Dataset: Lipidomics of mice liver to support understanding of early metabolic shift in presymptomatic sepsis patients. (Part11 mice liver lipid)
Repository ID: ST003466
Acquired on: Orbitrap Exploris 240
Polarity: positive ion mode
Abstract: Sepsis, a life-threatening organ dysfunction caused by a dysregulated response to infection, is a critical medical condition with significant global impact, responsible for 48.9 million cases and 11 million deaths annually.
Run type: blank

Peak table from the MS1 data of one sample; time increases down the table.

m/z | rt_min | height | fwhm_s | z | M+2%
670.242 | 14.01 | 5.7e4 | 75 | - | -
1014.252 | 14.01 | 5.4e4 | 7 | - | -
926.685 | 14.02 | 7.5e4 | 52 | - | -
767.562 | 14.02 | 7.0e4 | 5 | - | -
491.811 | 14.02 | 5.5e4 | 9 | - | -
626.660 | 14.02 | 5.4e4 | 24 | - | -
920.558 | 14.02 | 5.1e4 | 5 | - | -
846.625 | 14.02 | 4.6e4 | 6 | - | -
387.214 | 14.02 | 4.6e4 | 4 | - | -
611.185 | 14.03 | 1.2e5 | 48 | 1 | -
716.520 | 14.03 | 1.0e5 | 15 | - | -
226.159 | 14.03 | 7.3e4 | 83 | - | -
521.829 | 14.03 | 6.9e4 | 53 | - | -
538.539 | 14.03 | 6.8e4 | 22 | - | -
766.578 | 14.03 | 6.5e4 | 25 | - | -
218.920 | 14.03 | 5.0e4 | 14 | - | -
1020.844 | 14.03 | 4.8e4 | 7 | - | -
450.415 | 14.03 | 4.6e4 | 18 | - | -
894.663 | 14.04 | 8.8e4 | 12 | - | -
604.790 | 14.04 | 7.7e4 | 13 | - | -
1398.990 | 14.04 | 6.8e4 | 20 | - | -
557.348 | 14.04 | 6.6e4 | 47 | - | -
754.655 | 14.04 | 5.9e4 | 8 | - | -
733.544 | 14.06 | 1.1e5 | 3 | - | -
615.580 | 14.06 | 9.8e4 | 8 | 1 | -
491.309 | 14.06 | 7.3e4 | 15 | - | -
557.445 | 14.06 | 5.3e4 | 59 | - | -
371.163 | 14.06 | 5.2e4 | 5 | - | -
674.504 | 14.06 | 4.9e4 | 7 | - | -
696.650 | 14.07 | 1.0e5 | 52 | - | -
937.571 | 14.07 | 7.1e4 | 24 | - | -
624.639 | 14.07 | 6.9e4 | 46 | - | -
746.559 | 14.07 | 6.2e4 | 18 | - | -
953.377 | 14.07 | 6.0e4 | 7 | - | -
595.371 | 14.07 | 5.1e4 | 15 | - | -
499.816 | 14.08 | 5.4e4 | 5 | 2 | -
796.579 | 14.09 | 8.7e4 | 39 | - | -
775.565 | 14.09 | 8.6e4 | 17 | - | -
631.393 | 14.09 | 6.1e4 | 13 | 2 | -
1024.621 | 14.09 | 5.5e4 | 22 | - | -
601.375 | 14.10 | 6.5e4 | 5 | - | -
742.619 | 14.10 | 5.8e4 | 11 | - | -
820.601 | 14.10 | 5.7e4 | 8 | - | -
824.604 | 14.10 | 5.3e4 | 5 | - | -
327.008 | 14.10 | 4.8e4 | 5 | - | -
377.326 | 14.11 | 8.4e4 | 166 | - | -
585.444 | 14.11 | 7.2e4 | 16 | - | -
811.604 | 14.11 | 6.4e4 | 8 | - | -
833.608 | 14.11 | 6.3e4 | 10 | - | -
551.346 | 14.11 | 5.4e4 | 14 | - | -
643.819 | 14.11 | 5.0e4 | 6 | - | -
627.235 | 14.11 | 4.9e4 | 17 | - | -
784.667 | 14.11 | 4.7e4 | 3 | - | -
610.184 | 14.12 | 2.0e5 | 51 | - | -
305.912 | 14.12 | 9.9e4 | 238 | - | -
933.693 | 14.12 | 6.7e4 | 15 | - | -
801.587 | 14.12 | 6.5e4 | 11 | - | -
840.625 | 14.12 | 6.3e4 | 4 | - | -
372.102 | 14.12 | 5.2e4 | 28 | - | -
983.715 | 14.12 | 5.0e4 | 11 | - | -
745.595 | 14.12 | 4.9e4 | 10 | - | -
529.414 | 14.12 | 4.8e4 | 33 | - | -
225.132 | 14.12 | 4.8e4 | 7 | - | -
703.545 | 14.12 | 4.7e4 | 32 | - | -
818.278 | 14.12 | 4.6e4 | 9 | - | -
1399.994 | 14.13 | 6.4e4 | 28 | - | -
636.981 | 14.13 | 6.2e4 | 7 | - | -
666.464 | 14.13 | 5.3e4 | 12 | - | -
780.573 | 14.13 | 5.3e4 | 5 | - | -
819.598 | 14.13 | 5.2e4 | 5 | - | -
609.881 | 14.13 | 5.2e4 | 9 | - | -
463.131 | 14.13 | 5.0e4 | 55 | - | -
550.218 | 14.13 | 4.7e4 | 16 | - | -
682.485 | 14.14 | 1.4e5 | 50 | - | -
626.236 | 14.14 | 1.1e5 | 61 | - | -
911.665 | 14.14 | 6.4e4 | 9 | - | -
565.855 | 14.14 | 5.4e4 | 32 | - | -
584.358 | 14.14 | 4.8e4 | 10 | - | -
927.686 | 14.14 | 4.7e4 | 6 | - | -
301.149 | 14.14 | 4.6e4 | 3 | - | -
740.640 | 14.16 | 9.9e4 | 26 | 1 | -
888.303 | 14.16 | 8.8e4 | 3 | - | -
806.593 | 14.16 | 7.6e4 | 3 | - | -
726.532 | 14.16 | 7.1e4 | 11 | - | -
955.705 | 14.16 | 7.1e4 | 49 | - | -
848.626 | 14.16 | 5.8e4 | 7 | - | -
705.518 | 14.16 | 5.4e4 | 13 | - | -
890.305 | 14.16 | 4.9e4 | 3 | - | -
447.283 | 14.16 | 4.7e4 | 5 | - | -
721.505 | 14.17 | 1.3e5 | 20 | - | -
661.495 | 14.17 | 7.9e4 | 24 | - | -
691.506 | 14.17 | 6.8e4 | 24 | - | -
978.762 | 14.17 | 5.5e4 | 13 | - | -
719.528 | 14.17 | 5.0e4 | 5 | - | -
537.536 | 14.18 | 1.5e5 | 52 | - | -
565.354 | 14.18 | 1.1e5 | 33 | - | -
725.534 | 14.18 | 8.2e4 | 43 | - | -
578.437 | 14.18 | 6.9e4 | 28 | - | -
673.494 | 14.18 | 5.5e4 | 7 | - | -
768.670 | 14.18 | 4.8e4 | 6 | - | -
847.619 | 14.19 | 8.3e4 | 17 | - | -
687.508 | 14.19 | 6.9e4 | 36 | - | -
895.000 | 14.19 | 6.8e4 | 26 | - | -
787.078 | 14.19 | 5.9e4 | 13 | - | -
772.568 | 14.19 | 5.8e4 | 5 | - | -
697.654 | 14.19 | 5.8e4 | 11 | - | -
777.234 | 14.19 | 5.4e4 | 9 | - | -
369.428 | 14.19 | 4.6e4 | 4 | - | -
1352.426 | 14.20 | 1.0e5 | 3 | - | -
611.628 | 14.20 | 8.6e4 | 15 | - | -
712.608 | 14.20 | 5.9e4 | 14 | - | -
508.545 | 14.20 | 5.9e4 | 3 | - | -
909.555 | 14.20 | 4.9e4 | 23 | - | -
757.638 | 14.20 | 4.7e4 | 7 | - | -
761.221 | 14.20 | 4.7e4 | 10 | - | -
560.871 | 14.20 | 4.7e4 | 5 | - | -
1350.429 | 14.21 | 6.7e4 | 3 | 1 | -
794.582 | 14.21 | 5.6e4 | 7 | - | -
1020.844 | 14.21 | 5.1e4 | 4 | - | -
742.619 | 14.21 | 5.1e4 | 10 | - | -
1042.768 | 14.21 | 5.0e4 | 5 | - | -
414.231 | 14.21 | 5.0e4 | 9 | - | -
702.214 | 14.21 | 4.9e4 | 23 | - | -
615.455 | 14.21 | 4.9e4 | 7 | - | -
760.058 | 14.22 | 6.2e4 | 7 | - | -
836.624 | 14.22 | 5.8e4 | 5 | - | -
779.581 | 14.22 | 5.5e4 | 11 | - | -
895.334 | 14.22 | 4.8e4 | 15 | - | -
695.520 | 14.22 | 4.5e4 | 3 | - | -
623.804 | 14.23 | 6.2e4 | 35 | - | -
1131.298 | 14.23 | 4.9e4 | 7 | - | -
1132.297 | 14.24 | 5.7e4 | 9 | - | -
635.502 | 14.25 | 1.3e5 | 7 | - | -
614.572 | 14.25 | 9.0e4 | 6 | - | -
579.535 | 14.25 | 7.5e4 | 4 | - | -
743.546 | 14.25 | 5.8e4 | 5 | - | -
801.587 | 14.25 | 5.2e4 | 9 | - | -
615.578 | 14.26 | 6.1e4 | 42 | - | -
436.400 | 14.26 | 4.7e4 | 7 | - | -
818.593 | 14.28 | 6.6e4 | 30 | - | -
301.148 | 14.28 | 4.8e4 | 36 | - | -
1006.864 | 14.29 | 7.4e4 | 18 | 1 | -
811.604 | 14.29 | 5.9e4 | 22 | - | -
920.558 | 14.29 | 5.4e4 | 13 | - | -
1071.794 | 14.29 | 5.3e4 | 8 | 2 | -
553.408 | 14.29 | 4.9e4 | 4 | - | -
933.695 | 14.29 | 4.6e4 | 4 | 3 | -
1115.355 | 14.30 | 8.0e4 | 3 | 1 | -
956.761 | 14.30 | 6.6e4 | 9 | - | -
834.617 | 14.30 | 4.9e4 | 7 | - | -
653.407 | 14.30 | 4.9e4 | 10 | - | -
777.574 | 14.31 | 7.4e4 | 17 | - | -
797.583 | 14.31 | 4.6e4 | 7 | - | -
788.578 | 14.32 | 7.3e4 | 21 | - | -
450.415 | 14.32 | 4.9e4 | 27 | - | -
609.882 | 14.32 | 4.6e4 | 25 | - | -
955.759 | 14.33 | 8.0e4 | 13 | - | -
559.554 | 14.33 | 6.1e4 | 4 | - | -
663.166 | 14.33 | 5.0e4 | 9 | - | -
836.622 | 14.33 | 4.6e4 | 6 | - | -
251.185 | 14.33 | 4.6e4 | 10 | - | -
753.429 | 14.34 | 5.1e4 | 4 | - | -
876.639 | 14.35 | 5.2e4 | 5 | - | -
601.374 | 14.35 | 4.7e4 | 3 | - | -
754.655 | 14.35 | 4.5e4 | 24 | - | -
773.275 | 14.36 | 1.8e5 | 5 | 1 | 38
719.536 | 14.38 | 4.8e4 | 7 | - | -
833.607 | 14.38 | 4.6e4 | 12 | - | -
661.538 | 14.39 | 1.4e5 | 7 | - | -
677.513 | 14.39 | 9.3e4 | 7 | - | -
784.666 | 14.39 | 9.1e4 | 15 | - | -
701.860 | 14.39 | 5.7e4 | 9 | - | -
656.583 | 14.40 | 2.1e5 | 17 | 1 | -
698.630 | 14.40 | 5.1e4 | 26 | - | -
656.495 | 14.41 | 5.3e4 | 10 | - | -
1007.725 | 14.42 | 7.3e4 | 75 | - | -
777.573 | 14.42 | 7.3e4 | 5 | - | -
779.583 | 14.42 | 4.9e4 | 9 | - | -
662.541 | 14.42 | 4.9e4 | 17 | - | -
875.318 | 14.43 | 5.9e4 | 9 | - | -
837.620 | 14.43 | 4.9e4 | 6 | - | -
1426.448 | 14.44 | 6.9e4 | 3 | - | -
791.590 | 14.44 | 5.0e4 | 9 | - | -
628.464 | 14.44 | 4.8e4 | 14 | - | -
972.727 | 14.45 | 4.7e4 | 6 | - | -
762.561 | 14.46 | 6.9e4 | 28 | - | -
765.226 | 14.46 | 6.2e4 | 9 | - | -
1071.792 | 14.46 | 4.7e4 | 11 | - | -
772.567 | 14.48 | 7.1e4 | 17 | - | -
804.087 | 14.48 | 5.8e4 | 5 | - | -
584.438 | 14.48 | 5.3e4 | 30 | - | -
794.581 | 14.49 | 5.7e4 | 7 | - | -
847.618 | 14.49 | 4.6e4 | 8 | - | -
761.222 | 14.50 | 4.9e4 | 7 | - | -
1024.620 | 14.52 | 4.9e4 | 22 | - | -
735.537 | 14.53 | 6.6e4 | 15 | - | -
550.510 | 14.53 | 5.5e4 | 42 | - | -
674.505 | 14.53 | 4.7e4 | 6 | - | -
604.790 | 14.54 | 6.2e4 | 13 | - | -
661.495 | 14.54 | 5.2e4 | 7 | - | -
1206.313 | 14.54 | 5.0e4 | 3 | - | -
551.345 | 14.54 | 4.6e4 | 37 | - | -
963.323 | 14.55 | 9.8e4 | 3 | 1 | -
962.321 | 14.55 | 9.4e4 | 4 | - | -
803.589 | 14.55 | 8.2e4 | 15 | 1 | -
784.575 | 14.55 | 6.8e4 | 4 | 1 | -
801.588 | 14.55 | 6.3e4 | 13 | - | -
469.393 | 14.55 | 5.3e4 | 55 | - | -
714.527 | 14.55 | 4.8e4 | 8 | - | -
849.628 | 14.56 | 4.9e4 | 3 | - | -
789.079 | 14.56 | 4.8e4 | 5 | - | -
441.887 | 14.56 | 4.7e4 | 29 | - | -
294.867 | 14.57 | 5.4e4 | 38 | - | -
624.630 | 14.57 | 4.6e4 | 7 | - | -
585.443 | 14.59 | 5.7e4 | 22 | - | -
631.393 | 14.59 | 5.2e4 | 33 | - | -
1188.376 | 14.60 | 7.0e4 | 5 | 1 | -
413.266 | 14.60 | 5.0e4 | 41 | - | -
797.929 | 14.61 | 5.4e4 | 38 | - | -
768.671 | 14.62 | 6.4e4 | 9 | 1 | -
837.620 | 14.62 | 5.8e4 | 3 | - | -
241.204 | 14.62 | 4.6e4 | 11 | - | -
663.167 | 14.63 | 4.7e4 | 14 | - | -
823.604 | 14.64 | 5.0e4 | 6 | - | -
836.623 | 14.64 | 4.6e4 | 13 | - | -
793.578 | 14.65 | 5.6e4 | 5 | - | -
933.694 | 14.65 | 5.4e4 | 20 | - | -
427.267 | 14.65 | 5.3e4 | 50 | - | -
1442.401 | 14.67 | 1.5e5 | 4 | - | -
638.692 | 14.67 | 7.5e4 | 7 | - | -
565.603 | 14.67 | 6.1e4 | 5 | - | -
910.663 | 14.67 | 5.9e4 | 35 | - | -
702.214 | 14.67 | 4.9e4 | 12 | 1 | -
840.623 | 14.68 | 6.5e4 | 32 | - | -
776.473 | 14.68 | 6.4e4 | 42 | - | -
691.506 | 14.68 | 5.9e4 | 16 | - | -
834.615 | 14.68 | 5.2e4 | 12 | - | -
780.572 | 14.70 | 5.6e4 | 7 | - | -
955.706 | 14.70 | 5.2e4 | 21 | 1 | -
799.587 | 14.70 | 4.7e4 | 3 | - | -
755.554 | 14.71 | 5.9e4 | 6 | - | -
617.385 | 14.71 | 5.1e4 | 5 | - | -
450.415 | 14.71 | 4.6e4 | 6 | - | -
578.437 | 14.72 | 6.2e4 | 17 | - | -
741.547 | 14.72 | 5.0e4 | 5 | - | -
362.866 | 14.72 | 4.9e4 | 18 | - | -
837.291 | 14.73 | 8.1e4 | 55 | - | -
760.057 | 14.73 | 5.8e4 | 3 | - | -
656.494 | 14.73 | 4.6e4 | 17 | - | -
835.617 | 14.74 | 6.7e4 | 37 | - | -
291.253 | 14.74 | 4.9e4 | 62 | - | -
372.102 | 14.75 | 4.9e4 | 36 | - | -
846.293 | 14.76 | 1.5e5 | 5 | 1 | 63
663.532 | 14.76 | 1.1e5 | 5 | 1 | -
895.000 | 14.77 | 6.1e4 | 17 | - | -
607.567 | 14.78 | 5.3e4 | 7 | - | -
933.692 | 14.80 | 6.3e4 | 8 | - | -
595.372 | 14.80 | 5.2e4 | 9 | - | -
730.534 | 14.81 | 7.9e4 | 15 | - | -
812.696 | 14.81 | 6.7e4 | 9 | 1 | -
830.609 | 14.81 | 6.3e4 | 5 | - | -
909.555 | 14.81 | 4.7e4 | 26 | - | -
682.514 | 14.81 | 4.7e4 | 5 | - | -
371.163 | 14.81 | 4.6e4 | 5 | - | -
766.560 | 14.81 | 4.6e4 | 5 | - | -
1020.698 | 14.82 | 5.7e4 | 74 | - | -
609.881 | 14.82 | 5.4e4 | 7 | - | -
578.437 | 14.82 | 4.8e4 | 5 | - | -
362.926 | 14.83 | 5.1e4 | 42 | - | -
788.578 | 14.83 | 5.1e4 | 4 | - | -
473.378 | 14.83 | 5.0e4 | 11 | - | -
908.791 | 14.84 | 2.0e5 | 13 | 1 | -
786.414 | 14.84 | 1.9e5 | 4 | 1 | -
913.747 | 14.84 | 1.4e5 | 13 | 1 | -
587.585 | 14.84 | 1.3e5 | 4 | - | -
964.852 | 14.84 | 7.2e4 | 14 | 1 | -
964.710 | 14.84 | 5.9e4 | 52 | 1 | -
936.822 | 14.84 | 4.8e4 | 5 | 1 | -
210.110 | 14.84 | 4.6e4 | 11 | - | -
914.347 | 14.84 | 4.6e4 | 20 | - | -
811.604 | 14.85 | 7.1e4 | 14 | - | -
687.508 | 14.85 | 5.6e4 | 11 | - | -
895.333 | 14.85 | 5.4e4 | 4 | - | -
978.761 | 14.86 | 5.5e4 | 40 | - | -
885.715 | 14.86 | 5.4e4 | 5 | - | -
277.910 | 14.86 | 5.3e4 | 45 | - | -
689.569 | 14.87 | 1.6e5 | 11 | - | -
1037.341 | 14.87 | 1.2e5 | 4 | 1 | -
832.606 | 14.87 | 9.3e4 | 7 | - | -
352.898 | 14.87 | 4.8e4 | 14 | - | -
685.617 | 14.88 | 1.3e5 | 9 | - | -
1036.341 | 14.88 | 1.1e5 | 3 | - | -
705.546 | 14.88 | 8.3e4 | 3 | - | -
878.817 | 14.88 | 8.0e4 | 3 | - | -
1072.295 | 14.88 | 5.4e4 | 25 | - | -
740.675 | 14.89 | 1.0e5 | 14 | 1 | -
596.223 | 14.89 | 8.1e4 | 50 | - | -
753.218 | 14.89 | 7.6e4 | 4 | - | -
972.720 | 14.89 | 7.3e4 | 5 | - | -
688.520 | 14.89 | 7.2e4 | 13 | - | -
560.872 | 14.89 | 6.5e4 | 38 | - | -
636.980 | 14.89 | 5.5e4 | 25 | - | -
469.296 | 14.89 | 5.3e4 | 36 | - | -
436.400 | 14.89 | 4.6e4 | 34 | - | -
304.896 | 14.90 | 1.3e5 | 190 | - | -
346.880 | 14.90 | 1.0e5 | 46 | - | -
333.300 | 14.90 | 1.0e5 | 27 | - | -
759.899 | 14.90 | 9.9e4 | 22 | - | -
738.042 | 14.90 | 8.2e4 | 9 | - | -
491.811 | 14.90 | 7.3e4 | 9 | - | -
425.364 | 14.90 | 6.5e4 | 15 | - | -
791.587 | 14.92 | 1.3e5 | 5 | - | -
724.041 | 14.92 | 1.3e5 | 7 | - | -
335.279 | 14.92 | 1.1e5 | 97 | - | -
672.492 | 14.92 | 1.1e5 | 4 | - | -
739.887 | 14.92 | 1.1e5 | 5 | - | -
621.485 | 14.92 | 9.7e4 | 24 | - | -
610.625 | 14.92 | 9.3e4 | 5 | - | -
239.008 | 14.92 | 9.1e4 | 79 | - | -
735.538 | 14.92 | 8.7e4 | 10 | - | -
540.411 | 14.92 | 7.9e4 | 55 | - | -
726.660 | 14.92 | 7.8e4 | 5 | - | -
403.353 | 14.92 | 7.5e4 | 7 | - | -
499.816 | 14.92 | 7.3e4 | 16 | - | -
608.385 | 14.92 | 6.8e4 | 31 | - | -
855.970 | 14.92 | 6.6e4 | 11 | 3 | -
713.648 | 14.92 | 6.3e4 | 9 | - | -
568.348 | 14.92 | 6.0e4 | 20 | - | -
839.624 | 14.93 | 1.8e5 | 6 | - | -
614.484 | 14.93 | 1.8e5 | 457 | - | -
777.576 | 14.93 | 1.5e5 | 12 | - | -
761.651 | 14.93 | 1.3e5 | 8 | - | -
770.564 | 14.93 | 1.2e5 | 5 | - | -
1013.749 | 14.93 | 1.2e5 | 3 | - | -
527.435 | 14.93 | 1.2e5 | 28 | - | -
642.603 | 14.93 | 1.1e5 | 20 | - | -
722.623 | 14.93 | 1.1e5 | 9 | - | -
760.548 | 14.93 | 1.1e5 | 6 | - | -
700.427 | 14.93 | 1.0e5 | 33 | - | -
554.176 | 14.93 | 1.0e5 | 25 | - | -
895.000 | 14.93 | 1.0e5 | 7 | - | -
623.804 | 14.93 | 9.8e4 | 8 | 3 | -
363.311 | 14.93 | 9.3e4 | 29 | - | -
612.374 | 14.93 | 9.3e4 | 15 | - | -
631.393 | 14.93 | 8.6e4 | 15 | - | -
806.594 | 14.93 | 8.3e4 | 9 | - | -
717.522 | 14.93 | 7.5e4 | 4 | - | -
372.102 | 14.93 | 7.1e4 | 18 | - | -
818.591 | 14.93 | 7.1e4 | 17 | - | -
469.393 | 14.93 | 7.0e4 | 78 | - | -
553.407 | 14.93 | 5.4e4 | 7 | - | -
1420.167 | 14.94 | 1.6e5 | 5 | 1 | -
875.651 | 14.94 | 1.4e5 | 12 | - | -
868.644 | 14.94 | 1.2e5 | 5 | 2 | -
743.546 | 14.94 | 1.1e5 | 9 | - | -
832.502 | 14.94 | 1.1e5 | 8 | - | -
690.571 | 14.94 | 1.0e5 | 8 | - | -
628.500 | 14.94 | 1.0e5 | 49 | - | -
439.382 | 14.94 | 9.6e4 | 34 | - | -
927.188 | 14.94 | 9.5e4 | 36 | - | -
798.594 | 14.94 | 9.1e4 | 18 | - | -
695.522 | 14.94 | 8.3e4 | 9 | - | -
565.855 | 14.94 | 8.3e4 | 7 | - | -
743.633 | 14.94 | 8.2e4 | 15 | - | -
705.517 | 14.94 | 7.6e4 | 7 | - | -
521.829 | 14.94 | 7.2e4 | 8 | - | -
782.580 | 14.94 | 7.2e4 | 49 | - | -
587.868 | 14.94 | 7.1e4 | 21 | - | -
551.345 | 14.94 | 7.0e4 | 12 | - | -
554.855 | 14.94 | 6.2e4 | 10 | - | -
387.215 | 14.94 | 5.9e4 | 29 | - | -
500.379 | 14.94 | 5.8e4 | 9 | - | -
512.416 | 14.95 | 2.1e5 | 460 | - | -
798.262 | 14.95 | 1.5e5 | 9 | - | -
350.254 | 14.95 | 1.4e5 | 21 | - | -
280.890 | 14.95 | 1.4e5 | 5 | - | -
731.536 | 14.95 | 1.3e5 | 10 | - | -
609.381 | 14.95 | 1.2e5 | 11 | - | -
604.455 | 14.95 | 1.1e5 | 9 | - | -
573.359 | 14.95 | 1.0e5 | 30 | - | -
600.556 | 14.95 | 9.0e4 | 16 | - | -
691.506 | 14.95 | 8.8e4 | 13 | - | -
837.292 | 14.95 | 8.8e4 | 7 | - | -
718.530 | 14.95 | 8.6e4 | 13 | - | -
985.230 | 14.95 | 8.1e4 | 31 | - | -
453.343 | 14.95 | 8.1e4 | 40 | - | -
661.495 | 14.95 | 8.0e4 | 22 | - | -
584.438 | 14.95 | 7.7e4 | 22 | - | -
605.125 | 14.95 | 6.0e4 | 4 | - | -
312.363 | 14.95 | 6.0e4 | 76 | - | -
227.448 | 14.95 | 5.8e4 | 7 | - | -
803.588 | 14.96 | 1.6e5 | 7 | 2 | -
356.909 | 14.96 | 1.5e5 | 261 | - | -
760.645 | 14.96 | 1.4e5 | 4 | - | -
646.474 | 14.96 | 1.2e5 | 17 | - | -
835.616 | 14.96 | 9.4e4 | 9 | - | -
687.507 | 14.96 | 9.1e4 | 4 | - | -
757.554 | 14.96 | 9.1e4 | 5 | - | -
535.335 | 14.96 | 8.8e4 | 19 | - | -
589.517 | 14.96 | 8.6e4 | 5 | - | -
